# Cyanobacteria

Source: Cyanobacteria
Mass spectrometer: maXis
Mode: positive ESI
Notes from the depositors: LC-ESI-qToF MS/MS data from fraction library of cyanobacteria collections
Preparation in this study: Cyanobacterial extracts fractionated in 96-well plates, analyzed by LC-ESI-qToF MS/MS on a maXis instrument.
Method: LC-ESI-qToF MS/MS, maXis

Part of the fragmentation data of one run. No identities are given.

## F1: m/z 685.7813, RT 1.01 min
683.433 = 1.00
430.916 = 0.45
226.950 = 0.68

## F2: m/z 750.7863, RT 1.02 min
713.389 = 0.05
712.382 = 0.19
711.379 = 0.51
710.384 = 0.42
709.381 = 1.00
695.351 = 0.04
693.350 = 0.07
685.435 = 0.03

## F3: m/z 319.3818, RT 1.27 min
317.167 = 0.04
259.000 = 0.05
256.928 = 0.05
242.980 = 0.06
241.988 = 0.06
240.986 = 0.35
239.966 = 0.04
239.119 = 0.05
204.001 = 0.04
199.951 = 0.05
197.125 = 0.04
183.979 = 0.05
180.982 = 0.24
170.977 = 0.05
163.975 = 0.06
162.971 = 1.00
123.014 = 0.04
100.936 = 0.04

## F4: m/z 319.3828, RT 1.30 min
317.291 = 0.06
270.982 = 0.07
259.983 = 0.08
258.994 = 0.08
243.968 = 0.09
242.985 = 0.07
241.069 = 0.08
240.985 = 0.72
236.900 = 0.07
180.983 = 0.37
174.954 = 0.08
167.970 = 0.06
166.960 = 0.07
164.971 = 0.06
162.972 = 1.00
111.079 = 0.07
97.991 = 0.07
60.017 = 0.06

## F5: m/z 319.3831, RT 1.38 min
301.100 = 0.06
277.049 = 0.04
258.995 = 0.08
242.982 = 0.07
241.992 = 0.09
240.986 = 0.86
239.979 = 0.04
207.139 = 0.05
200.965 = 0.05
198.104 = 0.04
182.987 = 0.05
180.982 = 0.36
180.934 = 0.04
166.845 = 0.04
164.969 = 0.06
163.975 = 0.10
162.971 = 1.00
160.134 = 0.05

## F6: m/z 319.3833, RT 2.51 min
290.896 = 0.09
261.943 = 0.08
258.997 = 0.10
245.032 = 0.08
243.987 = 0.08
242.984 = 0.18
242.141 = 0.08
240.985 = 0.68
235.976 = 0.08
233.054 = 0.08
211.966 = 0.09
180.984 = 0.34
174.134 = 0.07
172.929 = 0.08
164.795 = 0.07
163.976 = 0.11
162.972 = 1.00
112.920 = 0.08

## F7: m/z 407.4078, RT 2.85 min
405.188 = 0.79
399.716 = 0.29
390.219 = 0.49
375.177 = 1.00
373.198 = 0.36
373.154 = 0.62
330.135 = 0.34
327.106 = 0.34
320.157 = 0.41
317.167 = 0.30
288.106 = 0.36
283.173 = 0.38
263.127 = 0.39
261.156 = 0.30
222.034 = 0.30
205.082 = 0.30
183.076 = 0.29
179.002 = 0.39

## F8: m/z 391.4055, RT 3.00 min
389.244 = 0.15
389.194 = 1.00
361.191 = 0.18
360.186 = 0.23
359.181 = 0.76
358.167 = 0.17
357.203 = 0.17
357.166 = 0.17
343.186 = 0.17
341.169 = 0.16
333.206 = 0.13
317.142 = 0.13
313.176 = 0.13
273.142 = 0.15
245.111 = 0.13
205.116 = 0.15
171.122 = 0.13
152.982 = 0.14

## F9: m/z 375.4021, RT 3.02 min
373.198 = 0.59
359.268 = 0.20
358.117 = 0.20
357.198 = 0.38
344.191 = 0.23
343.186 = 1.00
341.175 = 0.35
288.161 = 0.31
281.148 = 0.20
260.175 = 0.21
243.135 = 0.25
216.095 = 0.19
182.985 = 0.28
176.030 = 0.22
157.102 = 0.19
123.043 = 0.20
121.067 = 0.22
107.092 = 0.20

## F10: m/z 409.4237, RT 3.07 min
407.203 = 1.00
393.196 = 0.18
375.220 = 0.20
375.170 = 0.20
363.182 = 0.23
349.157 = 0.20
319.147 = 0.22
315.196 = 0.27
293.132 = 0.27
279.125 = 0.25
277.137 = 0.59
250.110 = 0.22
233.112 = 0.27
221.111 = 0.34
220.120 = 0.24
208.118 = 0.27
193.078 = 0.22
183.092 = 0.18

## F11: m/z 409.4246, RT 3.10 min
407.206 = 1.00
391.206 = 0.24
390.242 = 0.26
375.217 = 0.36
337.299 = 0.21
317.160 = 0.19
299.194 = 0.25
277.140 = 0.39
273.109 = 0.33
263.119 = 0.24
259.128 = 0.24
221.112 = 0.28
207.116 = 0.31
203.104 = 0.27
199.114 = 0.20
187.083 = 0.19
164.063 = 0.20
135.042 = 0.26

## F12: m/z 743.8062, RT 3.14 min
420.131 = 0.09
407.197 = 0.14
393.221 = 0.30
393.176 = 0.11
392.211 = 0.12
391.208 = 0.45
389.189 = 0.20
387.186 = 0.12
378.228 = 0.09
377.229 = 0.27
376.221 = 0.16
375.212 = 1.00
373.199 = 0.24
369.228 = 0.11
363.121 = 0.17
353.180 = 0.09
343.187 = 0.28
243.043 = 0.09

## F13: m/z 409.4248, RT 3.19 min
407.203 = 0.16
393.133 = 0.13
391.135 = 0.20
390.128 = 1.00
389.135 = 0.32
364.172 = 0.12
363.175 = 0.19
293.137 = 0.18
277.140 = 0.13
265.139 = 0.11
251.123 = 0.09
247.083 = 0.14
246.077 = 0.13
205.120 = 0.09
193.084 = 0.16
143.084 = 0.14
133.095 = 0.09
131.047 = 0.14

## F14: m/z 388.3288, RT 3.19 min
359.180 = 1.00
357.202 = 0.22
357.159 = 0.37
341.169 = 0.43
327.156 = 0.33
315.150 = 0.22
308.974 = 0.24
301.172 = 0.20
300.134 = 0.21
299.161 = 0.34
285.146 = 0.38
271.178 = 0.21
255.129 = 0.23
246.074 = 0.22
231.101 = 0.20
229.078 = 0.26
229.050 = 0.24
149.058 = 0.32

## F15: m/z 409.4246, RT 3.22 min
407.196 = 1.00
391.197 = 0.40
391.131 = 0.34
390.131 = 0.54
389.194 = 0.55
375.181 = 0.49
363.178 = 0.61
361.155 = 0.54
321.125 = 0.46
293.132 = 0.55
279.156 = 0.35
277.142 = 0.56
265.141 = 0.40
246.076 = 0.53
217.121 = 0.40
193.084 = 0.58
181.081 = 0.65
149.057 = 0.42

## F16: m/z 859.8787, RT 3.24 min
493.179 = 0.06
492.228 = 0.19
491.223 = 0.62
462.174 = 0.05
415.235 = 0.05
400.182 = 0.06
399.176 = 0.06
397.194 = 0.07
393.221 = 0.08
392.211 = 0.18
391.207 = 1.00
381.164 = 0.11
361.171 = 0.06
360.183 = 0.07
359.182 = 0.33
355.181 = 0.12
341.168 = 0.06
274.050 = 0.05

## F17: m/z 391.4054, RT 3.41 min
389.265 = 0.34
389.193 = 1.00
389.129 = 0.29
373.228 = 0.29
359.217 = 0.27
359.181 = 0.42
357.164 = 0.32
343.148 = 0.45
313.040 = 0.30
310.136 = 0.78
309.145 = 0.41
308.142 = 0.28
275.171 = 0.35
247.126 = 0.29
247.087 = 0.48
233.110 = 0.29
205.121 = 0.42
187.107 = 0.28

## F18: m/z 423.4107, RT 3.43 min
421.244 = 0.13
405.186 = 0.15
389.193 = 1.00
377.190 = 0.14
377.153 = 0.15
335.115 = 0.27
319.150 = 0.20
305.135 = 0.14
291.119 = 0.15
277.101 = 0.44
275.123 = 0.14
265.107 = 0.21
251.090 = 0.14
223.052 = 0.14
219.098 = 0.15
195.058 = 0.14
193.084 = 0.41
181.082 = 0.15

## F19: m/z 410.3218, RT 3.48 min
407.241 = 0.58
392.213 = 0.59
390.124 = 0.54
374.202 = 0.79
372.179 = 0.78
363.209 = 0.53
333.166 = 0.64
331.185 = 0.54
330.118 = 1.00
325.147 = 0.50
291.122 = 0.60
263.130 = 0.78
262.114 = 0.51
261.109 = 0.99
251.131 = 0.53
207.096 = 0.54
169.092 = 0.63
165.089 = 0.56

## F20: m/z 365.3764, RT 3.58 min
332.189 = 0.09
331.187 = 0.30
316.197 = 0.08
279.117 = 0.09
278.105 = 0.11
277.103 = 0.45
247.131 = 0.26
231.133 = 0.08
220.103 = 0.16
219.098 = 0.56
205.083 = 0.28
189.048 = 0.08
166.051 = 0.14
165.050 = 1.00
145.063 = 0.09
135.076 = 0.08
135.042 = 0.20
105.069 = 0.09

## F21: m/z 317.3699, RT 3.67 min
315.221 = 0.11
315.189 = 0.12
302.237 = 0.11
299.210 = 0.13
285.224 = 0.12
274.205 = 0.10
240.986 = 0.28
237.153 = 0.10
221.083 = 0.10
209.094 = 0.10
203.059 = 0.10
186.990 = 0.10
180.980 = 0.22
169.096 = 0.17
162.971 = 1.00
157.108 = 0.09
141.071 = 0.09
116.969 = 0.10

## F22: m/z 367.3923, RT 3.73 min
365.191 = 0.23
347.183 = 0.22
333.200 = 0.68
332.186 = 0.25
331.187 = 0.82
278.107 = 0.23
277.103 = 0.55
259.093 = 0.39
247.127 = 0.45
236.126 = 0.18
231.132 = 0.16
229.116 = 0.18
221.111 = 0.42
207.097 = 1.00
206.087 = 0.22
205.082 = 0.68
165.049 = 0.39
135.037 = 0.18

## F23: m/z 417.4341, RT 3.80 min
415.207 = 0.60
401.216 = 0.13
400.218 = 0.09
399.212 = 0.12
397.193 = 0.12
386.198 = 0.08
385.194 = 0.15
384.187 = 0.28
383.180 = 1.00
372.180 = 0.10
358.207 = 0.17
357.202 = 0.25
357.158 = 0.08
343.183 = 0.13
325.179 = 0.13
313.253 = 0.08
303.153 = 0.10
235.121 = 0.12

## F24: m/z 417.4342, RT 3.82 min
415.256 = 0.07
415.208 = 0.87
401.227 = 0.11
400.223 = 0.41
398.203 = 0.08
397.199 = 0.19
385.199 = 0.11
384.184 = 0.23
383.181 = 1.00
357.201 = 0.15
357.167 = 0.11
343.187 = 0.08
340.195 = 0.12
339.190 = 0.07
325.172 = 0.16
303.155 = 0.09
279.129 = 0.07
194.087 = 0.06

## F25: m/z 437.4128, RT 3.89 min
401.225 = 0.53
400.074 = 0.62
387.221 = 0.53
361.142 = 0.87
359.224 = 0.80
357.207 = 0.73
343.146 = 0.77
285.186 = 0.58
278.960 = 0.56
273.152 = 0.66
261.036 = 0.51
241.022 = 0.54
226.045 = 0.52
221.114 = 1.00
215.991 = 0.52
201.132 = 0.53
150.052 = 0.61
135.074 = 0.53

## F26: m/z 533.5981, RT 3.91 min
486.149 = 0.74
480.301 = 0.64
459.189 = 1.00
454.710 = 0.64
412.240 = 0.67
367.022 = 0.64
353.158 = 0.74
345.176 = 0.77
321.130 = 0.80
288.988 = 0.62
279.126 = 0.80
273.036 = 0.64
258.122 = 0.80
218.014 = 0.68
205.011 = 0.70
183.117 = 0.88
168.065 = 0.73
141.026 = 0.71

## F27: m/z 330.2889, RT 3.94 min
330.719 = 0.01
330.123 = 1.00

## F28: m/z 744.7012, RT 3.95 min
439.199 = 0.05
438.196 = 0.25
437.192 = 1.00
333.127 = 0.05
332.116 = 0.11
331.124 = 0.04
330.120 = 0.17

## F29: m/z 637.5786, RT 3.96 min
333.122 = 0.07
332.119 = 0.31
331.125 = 0.18
330.122 = 1.00

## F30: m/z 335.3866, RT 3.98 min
333.203 = 0.13
333.121 = 1.00
332.118 = 0.14
302.223 = 0.10
267.157 = 0.06
257.974 = 0.12
238.133 = 0.07
208.174 = 0.07
195.102 = 0.06
191.099 = 0.06
189.162 = 0.07
179.985 = 0.08
178.940 = 0.06
165.076 = 0.08
164.938 = 0.07
150.968 = 0.07
143.079 = 0.07
135.959 = 0.06

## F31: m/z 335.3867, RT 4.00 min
333.123 = 1.00
332.117 = 0.31
265.193 = 0.08
258.274 = 0.07
227.121 = 0.07
209.141 = 0.08
204.149 = 0.07
200.115 = 0.08
192.113 = 0.07
189.127 = 0.07
187.152 = 0.07
179.959 = 0.11
175.153 = 0.07
173.130 = 0.12
151.115 = 0.07
147.119 = 0.08
140.915 = 0.07
105.067 = 0.07

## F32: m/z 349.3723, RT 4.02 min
347.142 = 0.33
333.207 = 0.35
332.190 = 0.31
330.112 = 0.32
293.219 = 0.36
273.144 = 0.34
271.169 = 0.41
263.122 = 0.34
261.107 = 1.00
247.155 = 0.31
236.172 = 0.43
221.118 = 0.32
189.087 = 0.62
180.116 = 0.31
166.094 = 0.32
165.092 = 0.32
153.043 = 0.30
109.096 = 0.33

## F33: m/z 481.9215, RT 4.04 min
372.113 = 0.09
370.109 = 0.08
353.091 = 0.08
349.083 = 0.09
348.099 = 0.09
346.085 = 0.14
341.173 = 0.08
329.111 = 0.30
328.114 = 0.52
327.112 = 1.00
278.087 = 0.08
251.017 = 0.08
222.039 = 0.10
205.035 = 0.08
186.023 = 0.08
185.058 = 0.08
121.064 = 0.08
97.065 = 0.09

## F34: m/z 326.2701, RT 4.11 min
292.143 = 0.35
287.134 = 0.32
286.279 = 0.32
257.151 = 0.30
249.748 = 0.33
243.108 = 0.35
192.107 = 0.39
192.057 = 0.33
187.110 = 0.32
180.148 = 0.36
179.139 = 1.00
167.092 = 0.33
167.068 = 0.37
159.116 = 0.32
158.072 = 0.97
141.046 = 0.87
135.864 = 0.32
109.061 = 0.36

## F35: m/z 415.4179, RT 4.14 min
413.256 = 0.09
397.196 = 0.09
384.188 = 0.29
383.182 = 1.00
361.160 = 0.05
360.142 = 0.05
355.178 = 0.11
345.167 = 0.06
343.147 = 0.06
340.167 = 0.09
339.188 = 0.08
328.161 = 0.27
324.164 = 0.06
323.160 = 0.07
285.144 = 0.05
269.150 = 0.20
268.144 = 0.08
213.087 = 0.12

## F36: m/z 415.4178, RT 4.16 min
399.202 = 0.08
397.198 = 0.16
385.189 = 0.07
384.188 = 0.23
383.225 = 0.09
383.182 = 1.00
357.167 = 0.10
355.184 = 0.11
343.147 = 0.09
328.164 = 0.22
324.166 = 0.08
323.158 = 0.14
287.163 = 0.12
270.152 = 0.16
269.150 = 0.56
268.141 = 0.09
214.103 = 0.09
119.087 = 0.09

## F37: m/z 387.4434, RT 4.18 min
327.229 = 1.00
325.746 = 0.41
308.139 = 0.62
303.121 = 0.95
287.160 = 0.70
233.078 = 0.39
231.962 = 0.62
225.089 = 0.39
215.071 = 0.40
199.069 = 0.46
197.000 = 0.43
193.054 = 0.39
147.113 = 0.46
142.051 = 0.45
141.085 = 0.38
139.076 = 0.41
107.083 = 0.62
105.070 = 0.40

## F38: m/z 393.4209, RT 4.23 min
391.208 = 0.22
359.214 = 0.18
307.154 = 0.10
306.140 = 0.21
305.136 = 0.55
287.119 = 0.11
247.127 = 0.46
220.111 = 0.10
213.034 = 0.10
207.097 = 0.14
206.127 = 0.26
199.142 = 0.10
194.088 = 0.15
193.082 = 1.00
149.026 = 0.10
135.081 = 0.10
121.029 = 0.10
117.031 = 0.10

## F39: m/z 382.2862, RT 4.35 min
365.233 = 0.77
363.137 = 0.84
339.001 = 0.77
307.190 = 1.00
270.007 = 0.84
258.055 = 0.75
251.043 = 0.85
250.243 = 0.75
218.088 = 0.84
217.052 = 0.82
213.022 = 0.84
211.069 = 0.92
209.148 = 0.77
175.047 = 0.89
153.090 = 0.84
135.081 = 0.84
103.011 = 0.84
84.892 = 0.79

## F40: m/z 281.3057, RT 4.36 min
240.145 = 0.32
238.112 = 0.38
237.144 = 0.41
236.138 = 1.00
234.123 = 0.33
233.124 = 0.32
231.105 = 0.32
221.160 = 0.32
215.150 = 0.34
215.060 = 0.31
210.079 = 0.33
205.091 = 0.36
173.070 = 0.40
163.116 = 0.30
155.019 = 0.33
109.100 = 0.31
95.084 = 0.30
91.051 = 0.32

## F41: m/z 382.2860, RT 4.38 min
367.232 = 0.52
364.081 = 0.59
353.151 = 0.55
343.035 = 0.53
342.961 = 0.53
341.202 = 1.00
325.215 = 0.62
318.107 = 0.54
287.232 = 0.80
251.166 = 0.55
247.208 = 0.50
245.154 = 0.49
212.062 = 0.55
140.143 = 0.55
129.065 = 0.54
123.080 = 0.57
118.038 = 0.61
105.069 = 0.60

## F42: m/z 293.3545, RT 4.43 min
291.192 = 0.92
285.929 = 0.70
273.215 = 0.71
263.230 = 0.68
235.201 = 0.79
216.978 = 0.68
197.123 = 0.70
187.145 = 0.64
187.017 = 0.72
183.117 = 0.75
173.096 = 1.00
160.137 = 0.75
150.040 = 0.70
147.082 = 0.64
143.003 = 0.63
121.064 = 0.67
93.071 = 0.67
58.034 = 0.76

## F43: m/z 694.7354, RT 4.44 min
449.106 = 0.08
443.172 = 0.08
396.156 = 0.09
387.255 = 0.18
359.219 = 0.11
357.144 = 0.08
336.131 = 0.10
333.121 = 0.18
332.119 = 0.42
331.124 = 0.42
330.192 = 0.08
330.120 = 1.00
327.230 = 0.22
325.222 = 0.08
277.109 = 0.07
262.952 = 0.08
248.132 = 0.08
209.117 = 0.09

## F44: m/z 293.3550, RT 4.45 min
291.156 = 0.39
280.035 = 0.43
276.194 = 0.44
275.197 = 1.00
250.060 = 0.38
227.094 = 0.35
221.077 = 0.37
219.014 = 0.42
214.981 = 0.50
180.108 = 0.34
160.129 = 0.86
143.086 = 0.45
124.122 = 0.39
123.091 = 0.35
119.085 = 0.35
109.030 = 0.43
107.088 = 0.44
97.063 = 0.35

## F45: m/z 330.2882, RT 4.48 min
286.292 = 0.59
279.229 = 0.62
264.067 = 0.90
254.996 = 0.80
222.146 = 0.67
215.109 = 0.62
212.135 = 0.66
188.047 = 0.73
172.027 = 0.69
165.068 = 0.67
161.132 = 0.56
157.107 = 0.57
152.048 = 0.59
143.034 = 0.64
139.108 = 0.64
133.099 = 0.81
119.083 = 0.58
107.085 = 1.00

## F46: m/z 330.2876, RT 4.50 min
328.187 = 1.00
327.238 = 0.69
303.154 = 0.61
289.178 = 0.59
285.196 = 0.70
283.133 = 0.69
247.180 = 0.89
243.257 = 0.76
239.073 = 0.69
219.023 = 0.72
192.085 = 0.69
188.045 = 0.59
181.101 = 0.64
147.115 = 0.71
145.102 = 0.64
145.066 = 0.67
143.103 = 0.57
125.094 = 0.61

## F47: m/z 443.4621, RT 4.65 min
441.306 = 0.09
405.486 = 0.06
399.295 = 0.06
385.228 = 0.14
384.220 = 0.13
383.269 = 0.06
383.218 = 1.00
380.214 = 0.06
351.087 = 0.09
318.153 = 0.09
309.168 = 0.06
305.919 = 0.07
304.039 = 0.06
298.156 = 0.06
242.919 = 0.07
229.137 = 0.06
211.145 = 0.07
135.113 = 0.06

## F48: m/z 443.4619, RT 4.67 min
441.283 = 0.08
429.259 = 0.05
409.091 = 0.05
409.003 = 0.05
385.221 = 0.09
384.329 = 0.04
384.221 = 0.25
383.764 = 0.04
383.219 = 1.00
339.063 = 0.05
328.139 = 0.06
321.223 = 0.05
304.997 = 0.06
267.102 = 0.05
235.127 = 0.05
201.127 = 0.05
177.090 = 0.05
175.073 = 0.05

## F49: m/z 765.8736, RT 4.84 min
588.822 = 0.07
569.758 = 0.07
501.568 = 0.08
467.059 = 0.07
461.170 = 0.08
419.216 = 0.10
403.280 = 0.11
403.242 = 0.38
388.181 = 0.07
387.248 = 0.22
386.234 = 0.20
385.232 = 1.00
365.252 = 0.07
327.228 = 0.09
325.210 = 0.20
285.176 = 0.07
282.899 = 0.07
190.028 = 0.08

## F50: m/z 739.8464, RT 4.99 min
414.200 = 0.06
404.243 = 0.07
403.242 = 0.10
386.243 = 0.03
385.237 = 0.04
361.225 = 0.06
360.223 = 0.39
359.218 = 1.00
359.061 = 0.05
343.216 = 0.04
331.192 = 0.03
331.134 = 0.03
246.156 = 0.03
231.134 = 0.04
212.114 = 0.03

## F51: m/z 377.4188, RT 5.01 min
375.199 = 0.21
361.235 = 0.09
359.216 = 0.18
331.186 = 0.13
316.207 = 0.10
303.196 = 0.10
301.138 = 0.09
297.174 = 0.14
289.139 = 0.39
248.135 = 0.38
245.222 = 0.09
203.104 = 0.10
194.088 = 0.21
193.082 = 1.00
190.133 = 0.10
177.123 = 0.09
169.031 = 0.13
158.927 = 0.09

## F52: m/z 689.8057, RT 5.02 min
601.357 = 0.12
404.250 = 0.22
403.244 = 1.00
386.240 = 0.51
385.232 = 0.50
371.216 = 0.13
359.219 = 0.14
348.132 = 0.18
344.224 = 0.12
343.221 = 0.36
343.179 = 0.15
327.226 = 0.13
325.213 = 0.27
325.161 = 0.29
307.161 = 0.32
211.059 = 0.11
160.121 = 0.12
95.088 = 0.13

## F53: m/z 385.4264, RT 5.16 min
383.172 = 0.06
367.202 = 0.06
343.179 = 0.06
310.204 = 0.19
309.202 = 1.00
273.109 = 0.07
268.128 = 0.06
267.229 = 0.06
229.074 = 0.11
211.064 = 0.13
208.102 = 0.08
207.139 = 0.06
207.099 = 0.25
205.097 = 0.07
165.023 = 0.07
156.955 = 0.06
155.101 = 0.06
141.066 = 0.06

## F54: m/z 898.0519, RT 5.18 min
617.395 = 0.16
613.380 = 0.14
612.385 = 0.37
611.380 = 1.00
575.364 = 0.17
479.267 = 0.67
383.172 = 0.37
344.181 = 0.10
343.179 = 0.30
341.167 = 0.12
331.185 = 0.20
326.171 = 0.14
325.168 = 0.59
308.164 = 0.16
307.158 = 0.62
247.083 = 0.28
229.073 = 0.52
211.063 = 0.62

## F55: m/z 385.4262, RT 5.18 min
365.309 = 0.06
325.219 = 0.06
310.203 = 0.17
309.203 = 1.00
309.119 = 0.07
303.166 = 0.06
293.096 = 0.06
229.077 = 0.11
211.062 = 0.13
208.097 = 0.12
207.098 = 0.47
201.051 = 0.06
200.104 = 0.06
185.009 = 0.07
179.103 = 0.06
171.105 = 0.08
109.096 = 0.06
106.071 = 0.06

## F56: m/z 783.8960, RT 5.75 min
781.522 = 0.09
622.484 = 0.08
499.338 = 0.09
459.249 = 0.10
421.258 = 0.08
407.190 = 0.12
404.243 = 0.37
403.244 = 1.00
343.224 = 0.16
327.216 = 0.11
316.236 = 0.08
303.191 = 0.29
301.207 = 0.08
299.196 = 0.51
297.699 = 0.08
281.181 = 0.09
261.181 = 0.09
164.849 = 0.08

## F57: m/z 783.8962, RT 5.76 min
743.021 = 0.04
740.945 = 0.04
410.925 = 0.04
404.249 = 0.29
403.245 = 1.00
388.789 = 0.04
385.239 = 0.04
371.223 = 0.04
344.231 = 0.05
343.218 = 0.05
325.205 = 0.08
318.110 = 0.04
316.141 = 0.05
303.196 = 0.11
299.194 = 0.12
251.018 = 0.04
216.753 = 0.04
159.076 = 0.04

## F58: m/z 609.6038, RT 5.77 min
319.142 = 0.06
318.139 = 0.29
317.145 = 0.18
316.142 = 1.00

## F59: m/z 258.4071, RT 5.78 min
256.301 = 1.00
256.263 = 0.78
256.185 = 0.65
242.129 = 0.55
236.105 = 0.61
234.015 = 0.61
231.093 = 0.77
227.889 = 0.61
214.223 = 0.55
200.163 = 0.64
197.098 = 0.54
194.997 = 0.55
189.039 = 0.53
179.961 = 0.49
173.117 = 0.65
166.868 = 0.53
159.111 = 0.49
142.017 = 0.49

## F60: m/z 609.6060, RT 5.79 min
320.140 = 0.03
319.269 = 0.03
319.141 = 0.06
318.139 = 0.34
317.146 = 0.22
316.142 = 1.00

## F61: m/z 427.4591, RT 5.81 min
425.296 = 0.05
412.309 = 0.04
393.143 = 0.04
384.274 = 0.05
369.231 = 0.09
368.226 = 0.29
367.221 = 1.00
349.194 = 0.06
349.113 = 0.07
342.155 = 0.04
239.089 = 0.05
210.916 = 0.04
208.139 = 0.04
187.142 = 0.04
185.128 = 0.04
160.086 = 0.04
139.074 = 0.04
99.051 = 0.04

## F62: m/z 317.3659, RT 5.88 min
315.228 = 0.50
297.088 = 0.45
294.006 = 0.42
274.185 = 0.50
273.181 = 1.00
266.202 = 0.44
253.194 = 0.50
248.069 = 0.49
247.130 = 0.67
240.982 = 0.65
240.115 = 0.47
198.007 = 0.53
197.075 = 0.55
162.972 = 0.79
145.105 = 0.78
139.109 = 0.44
135.116 = 0.48
126.091 = 0.50

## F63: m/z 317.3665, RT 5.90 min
315.222 = 1.00
300.055 = 0.19
256.128 = 0.21
255.180 = 0.21
255.142 = 0.18
240.991 = 0.20
232.117 = 0.23
219.123 = 0.19
209.114 = 0.19
205.088 = 0.16
204.109 = 0.18
194.123 = 0.17
186.088 = 0.20
180.098 = 0.18
149.057 = 0.19
145.100 = 0.18
107.090 = 0.19
99.050 = 0.19

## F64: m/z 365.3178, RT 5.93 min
363.248 = 1.00
350.219 = 0.57
286.313 = 0.86
259.067 = 0.60
251.195 = 0.55
247.149 = 0.60
226.947 = 0.72
212.083 = 0.52
197.126 = 0.54
195.099 = 0.63
185.199 = 0.62
163.142 = 0.59
162.053 = 0.57
158.963 = 0.54
141.042 = 0.52
140.825 = 0.52
134.070 = 0.52
105.067 = 0.57

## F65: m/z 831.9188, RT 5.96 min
780.316 = 0.03
764.369 = 0.03
603.128 = 0.04
562.275 = 0.04
429.253 = 0.05
428.248 = 0.24
427.244 = 1.00
369.226 = 0.05
368.228 = 0.23
367.222 = 0.97
366.341 = 0.03
350.897 = 0.04
187.107 = 0.03
145.098 = 0.03

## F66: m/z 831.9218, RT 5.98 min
429.251 = 0.06
428.249 = 0.27
427.245 = 1.00
369.230 = 0.07
368.228 = 0.22
367.224 = 0.87

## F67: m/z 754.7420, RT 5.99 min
429.251 = 0.05
428.248 = 0.26
427.246 = 1.00
368.227 = 0.26
367.222 = 0.87
307.203 = 0.06

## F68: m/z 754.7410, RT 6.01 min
429.249 = 0.04
428.248 = 0.26
427.245 = 1.00
369.228 = 0.04
368.226 = 0.22
367.223 = 0.98
307.203 = 0.04

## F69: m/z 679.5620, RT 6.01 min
354.098 = 0.09
353.103 = 0.12
352.101 = 0.60
351.105 = 0.24
350.103 = 1.00

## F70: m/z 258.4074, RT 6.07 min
256.295 = 1.00
256.263 = 0.52
256.168 = 0.21
219.120 = 0.31
187.058 = 0.35
179.959 = 0.26
171.097 = 0.33
170.959 = 0.32
150.128 = 0.30

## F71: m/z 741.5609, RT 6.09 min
648.794 = 0.10
419.178 = 0.12
417.217 = 0.10
416.068 = 0.18
415.076 = 0.19
414.070 = 0.60
413.264 = 0.17
413.072 = 0.22
412.073 = 0.82
410.058 = 0.12
388.071 = 0.10
386.087 = 0.11
384.224 = 0.10
368.056 = 0.15
352.105 = 0.21
350.103 = 1.00
244.021 = 0.11
146.934 = 0.13

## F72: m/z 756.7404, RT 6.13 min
429.244 = 0.04
429.211 = 0.03
428.247 = 0.37
427.243 = 1.00
419.182 = 0.04
369.235 = 0.07
368.225 = 0.18
367.222 = 0.70
353.102 = 0.03
350.101 = 0.05
307.203 = 0.47
294.931 = 0.03
268.215 = 0.04
254.859 = 0.03
229.158 = 0.03
227.183 = 0.03
211.145 = 0.04
177.127 = 0.04

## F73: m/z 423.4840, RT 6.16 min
421.228 = 0.12
379.655 = 0.10
367.223 = 1.00
343.222 = 0.12
337.201 = 0.19
321.235 = 0.10
320.201 = 0.08
319.195 = 0.10
307.200 = 0.35
288.921 = 0.08
285.222 = 0.08
267.210 = 0.11
251.178 = 0.08
227.173 = 0.11
227.061 = 0.09
185.128 = 0.09
157.097 = 0.09
133.107 = 0.09

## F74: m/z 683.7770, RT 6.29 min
646.379 = 0.20
631.777 = 0.21
572.259 = 0.21
548.836 = 0.17
496.359 = 0.18
469.113 = 0.21
403.245 = 0.17
398.830 = 0.17
358.236 = 0.34
355.188 = 0.33
355.109 = 0.32
354.100 = 0.41
353.105 = 0.42
352.100 = 1.00
351.104 = 0.38
350.103 = 0.40
161.034 = 0.22
99.045 = 0.20
